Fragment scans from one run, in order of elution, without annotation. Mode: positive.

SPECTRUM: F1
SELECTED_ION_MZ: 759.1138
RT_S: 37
m/z	rel. int.
121.0637	30
122.0678	3
138.0905	34
139.0928	3
287.9528	2
413.9714	2
540.0156	4
558.0206	3
622.0301	100
623.0341	13
624.0172	3

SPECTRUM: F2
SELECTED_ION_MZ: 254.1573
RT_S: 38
m/z	rel. int.
110.0667	2
121.0656	6
125.0695	5
139.0871	2
167.1184	16
194.1317	11
195.1131	100
196.1151	21
209.9985	2
220.1055	3
237.1267	7
245.0163	3
245.9604	2

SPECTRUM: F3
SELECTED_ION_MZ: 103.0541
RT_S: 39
m/z	rel. int.
77.0361	12
103.0549	100

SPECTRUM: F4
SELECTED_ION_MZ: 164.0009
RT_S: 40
m/z	rel. int.
84.9587	6
85.0263	10
91.0561	7
105.0428	5
117.0516	8
119.0486	17
121.0531	6
123.0444	61
127.0339	4
130.0726	4
164.0006	100

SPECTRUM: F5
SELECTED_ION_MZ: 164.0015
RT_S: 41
m/z	rel. int.
85.0292	18
89.0590	5
92.9715	4
103.0380	4
123.0482	10
127.0381	5
137.0589	7
147.0451	8
158.0118	7
164.0005	100

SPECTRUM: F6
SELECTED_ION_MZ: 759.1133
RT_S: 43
m/z	rel. int.
121.0638	31
122.0664	2
138.0908	39
139.0943	5
393.9675	3
475.9913	3
477.9896	3
540.0076	5
622.0294	100
623.0308	18
624.0335	2

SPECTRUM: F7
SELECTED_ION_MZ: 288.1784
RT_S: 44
m/z	rel. int.
86.0976	10
100.0748	10
109.9885	10
121.0659	100
122.0676	15
126.0132	9
127.0451	9
138.0896	98
139.0913	14
140.0665	8
149.0741	7
156.9807	9
163.0867	11
171.1420	8
193.1001	12
211.0685	7
223.1026	15
260.9648	9

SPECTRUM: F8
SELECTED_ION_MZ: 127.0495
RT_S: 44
m/z	rel. int.
84.9580	12
86.0586	2
109.0389	5
110.0201	11
127.0498	100

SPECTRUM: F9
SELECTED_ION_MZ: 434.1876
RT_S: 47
m/z	rel. int.
123.0522	5
127.0853	5
138.0890	7
166.0549	5
169.0948	13
170.0977	11
196.0894	7
201.0688	8
214.9997	7
216.1008	6
234.1035	6
244.1969	5
293.8805	9
295.0683	6
335.9688	9
368.1658	7
380.0674	10
434.1873	100

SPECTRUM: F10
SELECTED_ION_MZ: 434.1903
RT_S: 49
m/z	rel. int.
113.1174	7
144.0605	9
146.0278	7
230.1331	7
232.1262	9
234.1773	6
240.1725	7
245.0735	6
274.1599	10
278.0995	7
304.1136	12
331.1286	7
340.0569	6
347.1566	11
354.1913	7
360.0315	9
373.0342	11
434.1859	100

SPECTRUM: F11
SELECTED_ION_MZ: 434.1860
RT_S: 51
m/z	rel. int.
144.0659	6
146.0275	5
158.1166	5
169.0963	9
182.0709	5
183.1548	6
215.0855	7
251.0681	7
257.0919	5
309.0941	5
317.1921	7
388.8988	5
389.1079	6
392.1777	5
402.6951	7
410.0158	6
416.1746	7
434.1865	100

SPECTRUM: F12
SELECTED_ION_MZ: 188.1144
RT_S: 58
m/z	rel. int.
84.0784	27
85.0387	29
86.0953	100
101.0929	25
111.0882	25
113.9534	27
116.0045	34
127.0887	35
129.1013	26
130.0841	26
141.9597	30
143.1270	60
144.1051	57
147.1151	47
159.9695	25
165.1099	25
181.9470	73
185.0850	30

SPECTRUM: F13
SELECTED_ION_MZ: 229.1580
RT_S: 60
m/z	rel. int.
115.0039	19
122.0580	17
124.0737	28
128.0676	21
139.0283	15
142.0887	100
155.9803	18
169.0437	19
183.1157	18
210.0496	33
211.9276	22
220.0493	17

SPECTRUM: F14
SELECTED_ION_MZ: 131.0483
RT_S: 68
m/z	rel. int.
84.9587	35
86.0948	8
97.0081	4
103.0316	5
103.0525	100
104.0574	4
105.0432	6
113.9389	2
120.0106	3
131.0482	26

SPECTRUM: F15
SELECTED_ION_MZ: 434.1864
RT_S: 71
m/z	rel. int.
86.1048	4
105.0627	3
169.0959	10
201.0713	8
203.1126	3
217.0603	3
225.0788	4
240.1782	9
244.0292	3
267.1069	3
267.1789	3
273.1500	5
306.1278	8
368.2574	4
374.1698	9
392.1704	3
392.2541	4
434.1898	100

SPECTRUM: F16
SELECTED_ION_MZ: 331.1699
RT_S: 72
m/z	rel. int.
107.0530	4
120.0814	67
121.0837	9
131.0473	6
166.0860	100
167.0882	11
168.0921	2
210.0191	3
229.1245	3
230.9077	4
231.1227	2
266.0695	3
267.8826	2
272.0134	2
284.9094	2
292.0357	3
313.1434	3
329.1768	3

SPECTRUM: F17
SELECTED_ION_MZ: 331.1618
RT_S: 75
m/z	rel. int.
120.0801	68
121.0822	6
131.0538	2
140.0159	3
149.0587	5
166.0855	100
167.0881	14
205.1022	2
244.0498	2
293.1201	2

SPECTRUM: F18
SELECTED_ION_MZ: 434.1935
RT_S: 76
m/z	rel. int.
113.0574	3
166.0814	3
169.0944	10
201.0657	3
218.0877	3
267.1796	4
283.0477	3
302.1663	4
306.1293	3
314.0606	3
322.8758	3
332.8668	3
369.1123	3
375.1429	3
387.1854	3
392.1750	5
416.1758	5
434.1897	100

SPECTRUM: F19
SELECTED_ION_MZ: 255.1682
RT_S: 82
m/z	rel. int.
125.0696	10
166.1343	2
167.1173	24
168.1225	3
194.1286	22
195.1123	100
196.1158	16
220.1091	3
237.1314	4

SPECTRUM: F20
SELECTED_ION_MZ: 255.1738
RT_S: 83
m/z	rel. int.
125.0711	10
166.1340	4
167.1174	17
168.1235	3
194.1281	11
195.1125	100
196.1165	11
237.1370	4

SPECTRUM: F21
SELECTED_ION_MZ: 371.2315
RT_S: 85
m/z	rel. int.
79.0527	5
118.0872	68
119.0915	12
167.1160	5
191.1784	5
195.1106	25
204.9680	6
215.1797	5
250.9407	6
254.1624	100
256.1241	7
264.8860	6
293.0927	8
296.9067	5
311.0412	6
320.9386	6
369.1159	7
369.1532	6

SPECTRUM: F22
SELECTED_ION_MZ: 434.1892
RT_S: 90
m/z	rel. int.
155.1214	4
158.0741	3
159.0566	5
161.0717	4
169.0957	10
214.1540	3
223.1370	3
239.1843	3
244.0283	3
266.1051	4
272.1404	5
279.0548	4
281.2756	3
323.1559	4
368.0834	3
392.1820	5
416.1852	4
434.1901	100

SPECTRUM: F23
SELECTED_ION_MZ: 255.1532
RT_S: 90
m/z	rel. int.
125.0721	5
167.1167	13
168.1206	3
194.1286	5
195.1122	100
196.1160	9
212.1380	2
237.1309	4

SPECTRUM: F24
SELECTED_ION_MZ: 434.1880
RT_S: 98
m/z	rel. int.
146.1703	4
168.1093	5
169.0966	11
192.0190	4
198.1598	3
201.0686	5
230.1274	3
235.0575	5
240.1707	4
258.1050	4
276.0808	4
306.1337	4
374.1734	4
375.1715	3
392.1795	8
398.7900	3
418.1526	4
434.1872	100

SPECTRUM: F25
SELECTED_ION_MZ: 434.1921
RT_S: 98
m/z	rel. int.
145.0396	3
155.1445	5
169.0944	12
198.1560	3
201.0690	5
217.0463	4
219.0225	3
230.1259	4
235.0570	5
240.1671	4
267.1831	6
289.1711	4
363.1086	3
392.1824	8
406.1895	4
416.2200	4
417.1743	5
434.1886	100

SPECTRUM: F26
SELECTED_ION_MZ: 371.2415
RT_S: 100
m/z	rel. int.
104.0530	11
118.0861	28
143.0009	9
163.1349	7
166.1376	7
168.0423	8
168.0634	6
195.1138	76
196.1221	14
246.0553	6
249.2763	13
254.1612	100
255.1703	18
270.0508	6
281.1535	6
286.1144	6
299.0908	7
359.2487	5

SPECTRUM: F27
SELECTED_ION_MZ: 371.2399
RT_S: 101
m/z	rel. int.
118.0864	47
125.0722	8
129.0519	9
130.0857	6
172.9954	8
194.1278	9
195.1140	29
229.1901	9
241.9260	7
254.1605	100
255.1681	30
256.1248	7
261.9970	8
276.8375	7
297.9883	13
309.0285	7
342.0074	9
371.2411	16

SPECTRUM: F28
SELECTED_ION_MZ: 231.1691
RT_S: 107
m/z	rel. int.
84.0823	9
90.0615	6
106.0694	6
112.0505	9
129.1009	21
130.0825	30
147.1105	24
149.0341	6
152.0754	6
167.0926	6
168.1323	14
181.0044	5
191.9362	4
207.9530	6
213.1618	7
231.1712	100

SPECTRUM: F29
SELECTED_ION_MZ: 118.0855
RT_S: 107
m/z	rel. int.
103.9965	11
118.0859	100

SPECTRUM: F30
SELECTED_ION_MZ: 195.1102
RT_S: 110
m/z	rel. int.
89.0590	9
98.0593	18
124.0506	7
125.0717	7
133.0879	9
135.0480	15
138.9500	7
149.1026	9
166.9627	7
167.1191	9
172.9832	5
179.0773	7
195.1125	100

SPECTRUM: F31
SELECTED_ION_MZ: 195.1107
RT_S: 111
m/z	rel. int.
97.9892	6
116.9328	7
125.0717	5
134.9361	3
136.9345	5
141.9556	5
150.0535	6
153.0667	4
167.1188	6
172.0360	5
177.1246	5
178.1230	4
190.9668	5
195.1138	100

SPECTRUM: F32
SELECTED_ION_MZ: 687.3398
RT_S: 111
m/z	rel. int.
194.1273	9
195.1169	6
254.1624	100
255.1624	11
259.0058	8
297.8597	8
325.0015	7
334.1101	9
365.0039	10
412.8334	7
426.1623	7
434.2001	8
456.9936	10
464.9570	8
499.9053	7
591.1371	12
622.0607	11
623.0435	10

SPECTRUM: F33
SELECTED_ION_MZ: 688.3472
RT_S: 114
m/z	rel. int.
126.9622	7
181.1051	6
195.1119	28
254.1122	4
254.1615	100
255.1663	15
303.1813	5
334.8623	4
334.9432	5
404.0368	6
405.4757	6
434.1819	6
520.9712	4
525.1007	4
551.9973	4
566.9803	4
583.0359	5
641.5211	8

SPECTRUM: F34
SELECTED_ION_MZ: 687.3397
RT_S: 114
m/z	rel. int.
138.0628	6
146.0121	6
155.0490	7
195.1101	18
202.0730	4
254.1613	100
255.1652	22
309.0738	4
367.0369	5
374.7876	7
397.0449	5
410.4400	6
417.2248	4
459.1331	4
469.0732	4
547.9080	4
591.9700	5
620.0605	5

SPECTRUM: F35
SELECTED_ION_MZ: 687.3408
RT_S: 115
m/z	rel. int.
194.1276	7
195.1133	32
196.1150	4
254.1257	4
254.1604	100
255.1636	21
265.9410	4
316.0643	5
330.9437	4
377.0140	6
434.1933	6
435.2219	5
469.9471	4
487.2704	7
499.1217	4
581.0837	4
622.0290	5
674.0163	3

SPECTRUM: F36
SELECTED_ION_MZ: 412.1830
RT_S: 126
m/z	rel. int.
116.0662	6
126.0694	7
149.0852	7
167.0797	6
176.0503	6
195.1115	52
196.1130	6
264.0846	10
279.0076	11
289.9800	6
290.1613	6
306.1611	8
363.1019	6
394.1429	8
394.1700	13
395.0954	6
410.1442	7
412.1812	100

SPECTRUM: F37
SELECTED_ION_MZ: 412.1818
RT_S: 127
m/z	rel. int.
167.1187	19
193.0951	5
195.1123	67
196.1098	13
202.1219	5
207.8820	5
258.0635	5
268.0480	6
290.1498	6
325.1117	7
333.1893	8
335.8689	7
357.0970	5
362.0760	6
377.6535	6
394.1713	12
397.0393	11
412.1827	100

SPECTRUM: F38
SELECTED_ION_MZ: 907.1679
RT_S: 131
m/z	rel. int.
185.0533	3
203.0682	2
206.0662	3
218.0461	2
219.0077	3
227.0735	2
286.1427	100
287.1479	12
288.1562	11
289.1578	3
319.0303	3
353.9281	2
428.1626	3
552.9597	2
650.6610	2
691.5359	2
884.0295	2
889.9263	3

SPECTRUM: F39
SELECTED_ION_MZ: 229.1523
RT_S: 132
m/z	rel. int.
84.0471	63
86.0947	57
96.9613	69
119.9740	47
132.1065	65
147.0739	39
152.0742	65
156.0378	75
167.0977	45
178.0562	41
186.9584	57
192.1201	100
196.0871	61
198.0898	43
212.0871	47
222.9763	47
225.0214	49
226.9451	82

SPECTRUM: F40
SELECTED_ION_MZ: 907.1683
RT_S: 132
m/z	rel. int.
157.0642	2
164.0618	3
173.0573	3
185.0609	6
227.9501	3
229.0871	4
237.0235	2
286.1432	100
287.1462	17
288.1586	17
289.1608	3

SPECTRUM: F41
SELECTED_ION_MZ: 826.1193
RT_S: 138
m/z	rel. int.
146.0606	4
188.0698	22
205.0961	32
206.0975	6
393.9720	3
455.9835	2
540.0082	5
558.0138	3
622.0276	100
623.0300	14
624.0374	3

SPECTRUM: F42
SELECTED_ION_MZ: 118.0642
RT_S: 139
m/z	rel. int.
91.0554	5
109.0600	1
118.0641	100

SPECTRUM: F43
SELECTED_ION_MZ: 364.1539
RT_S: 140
m/z	rel. int.
121.0265	12
133.0335	14
146.0577	21
150.0566	69
155.1164	11
171.0777	15
187.1125	17
188.0725	45
189.0775	18
196.0898	12
215.1030	88
230.0480	16
260.1382	15
265.0830	100
284.0656	11
354.1546	13
362.1408	14
364.1542	81

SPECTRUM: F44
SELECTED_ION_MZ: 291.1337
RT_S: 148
m/z	rel. int.
104.9989	9
109.9322	10
141.0201	10
152.0695	14
157.8197	14
158.1163	31
170.9634	10
175.1164	12
185.1022	15
186.1107	18
187.1127	13
199.1216	12
227.1178	15
235.1237	12
246.1283	11
273.1205	81
274.1292	28
291.1350	100

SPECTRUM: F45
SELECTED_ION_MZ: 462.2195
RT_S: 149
m/z	rel. int.
130.0459	7
139.0048	6
156.0826	7
183.1115	15
217.0457	11
232.0856	7
245.1787	6
257.0504	8
269.1414	6
283.1777	17
287.1493	6
306.1237	6
321.1313	6
376.0541	7
407.1989	11
460.1554	9
460.1905	9
462.2214	100

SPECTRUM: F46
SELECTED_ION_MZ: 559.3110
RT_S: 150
m/z	rel. int.
86.0921	10
101.0723	17
110.0717	9
126.0110	11
129.0634	14
198.0999	13
230.1118	30
240.0969	14
252.1005	9
297.0485	11
297.1147	9
325.1843	30
384.2110	10
426.2314	10
433.1636	10
444.2464	37
541.3085	11
559.3113	100

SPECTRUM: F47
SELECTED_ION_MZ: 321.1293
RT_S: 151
m/z	rel. int.
261.1312	8
319.1364	100
321.1290	29

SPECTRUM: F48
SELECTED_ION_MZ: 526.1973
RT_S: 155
m/z	rel. int.
120.0801	19
146.0246	13
214.0628	14
220.1205	11
221.1250	8
231.1117	11
240.0980	10
265.1147	8
265.1529	9
272.0728	12
284.1134	11
349.1840	21
350.1933	8
379.1220	10
480.1883	8
508.1931	22
509.1884	13
526.1989	100

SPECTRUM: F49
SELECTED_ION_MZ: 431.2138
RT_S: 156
m/z	rel. int.
86.0975	66
116.0698	100
143.0374	16
157.0623	18
179.0799	17
185.0546	15
203.0631	48
216.0575	17
229.1581	32
270.1407	26
288.1483	22
298.1406	95
316.1492	87
317.1560	20
333.0378	16
429.0984	24
429.2420	58
431.2192	75

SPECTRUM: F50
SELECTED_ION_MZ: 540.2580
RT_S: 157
m/z	rel. int.
115.0537	5
133.0818	3
151.0305	22
153.0273	9
179.0266	7
181.0222	2
196.0534	11
197.0368	19
198.0457	4
199.0345	6
214.0630	100
215.0655	11
216.0592	18
217.0623	3
327.2000	16
540.2574	11

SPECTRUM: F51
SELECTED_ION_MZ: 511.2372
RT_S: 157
m/z	rel. int.
133.0871	5
148.9027	5
183.0771	4
185.0724	7
214.0676	4
293.1602	4
308.1093	4
346.1763	7
348.1643	5
349.1844	100
350.1841	6
351.1925	4
381.1158	20
386.6695	5
397.1498	4
446.1610	4
509.2602	6
511.2340	97

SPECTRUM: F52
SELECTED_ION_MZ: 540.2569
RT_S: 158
m/z	rel. int.
133.0853	3
144.0540	2
151.0314	18
153.0282	4
179.0234	8
180.0319	3
196.0517	9
197.0355	22
198.0424	7
199.0351	5
214.0627	100
215.0640	11
216.0589	23
327.1999	22
328.2014	2
365.1493	2
540.2584	7

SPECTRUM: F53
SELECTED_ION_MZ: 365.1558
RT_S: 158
m/z	rel. int.
305.1570	9
306.1581	3
363.1628	100
365.1574	39

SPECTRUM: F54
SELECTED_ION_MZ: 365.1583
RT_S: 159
m/z	rel. int.
305.1582	13
363.1623	100
365.1589	16

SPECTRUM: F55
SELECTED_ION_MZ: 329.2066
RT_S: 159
m/z	rel. int.
87.0433	3
89.0586	100
90.0620	6
107.0692	3
133.0850	98
134.0889	12
177.1118	39
178.1165	4
195.1221	3
221.1390	9
239.1486	8
283.1761	9
327.2011	97
329.2053	4

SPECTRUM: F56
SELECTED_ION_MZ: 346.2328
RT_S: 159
m/z	rel. int.
89.0590	45
90.0614	2
133.0849	42
134.0890	4
177.1116	16
178.1156	3
221.1376	4
239.1488	4
283.1754	3
327.2008	100
328.2041	32
329.2094	5
344.2283	6

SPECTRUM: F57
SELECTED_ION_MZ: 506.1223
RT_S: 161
m/z	rel. int.
179.0266	6
180.0294	4
181.0410	10
312.0794	2
330.0898	100
331.0932	21
332.0900	8
341.0222	3
503.0763	3
506.1233	23

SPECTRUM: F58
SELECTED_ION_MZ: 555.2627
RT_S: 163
m/z	rel. int.
155.0321	6
162.1558	5
167.1243	6
227.1691	5
260.0965	5
324.1303	5
343.1259	7
348.1526	6
370.1395	6
393.2058	22
394.2169	15
409.1790	6
426.0930	6
428.6622	5
435.1486	5
534.2566	5
553.3203	9
555.2637	100

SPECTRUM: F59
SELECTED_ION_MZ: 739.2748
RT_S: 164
m/z	rel. int.
177.0818	3
221.1085	2
238.0995	4
267.1378	4
280.1087	2
280.1455	2
282.1244	6
310.1201	2
311.1284	5
324.1352	26
325.1386	5
328.1308	5
352.1295	2
370.1406	100
371.1443	20
372.1453	3

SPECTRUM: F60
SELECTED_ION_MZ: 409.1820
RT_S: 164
m/z	rel. int.
128.1049	1
131.0824	1
201.1221	2
205.0901	1
217.1008	1
229.1109	1
249.1023	1
251.0805	2
258.1418	1
277.0962	1
314.0984	1
349.1880	2
350.1819	1
389.2273	1
393.3013	1
407.1894	22
407.2515	1
409.1831	100

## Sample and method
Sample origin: Homo sapiens
Mass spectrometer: maXis impact HD
Study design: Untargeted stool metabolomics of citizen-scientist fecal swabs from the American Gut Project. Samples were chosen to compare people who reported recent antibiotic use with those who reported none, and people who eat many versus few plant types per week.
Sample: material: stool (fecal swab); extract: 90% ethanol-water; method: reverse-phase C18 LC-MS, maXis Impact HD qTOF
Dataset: American Gut Phase 1 - Metabolomics
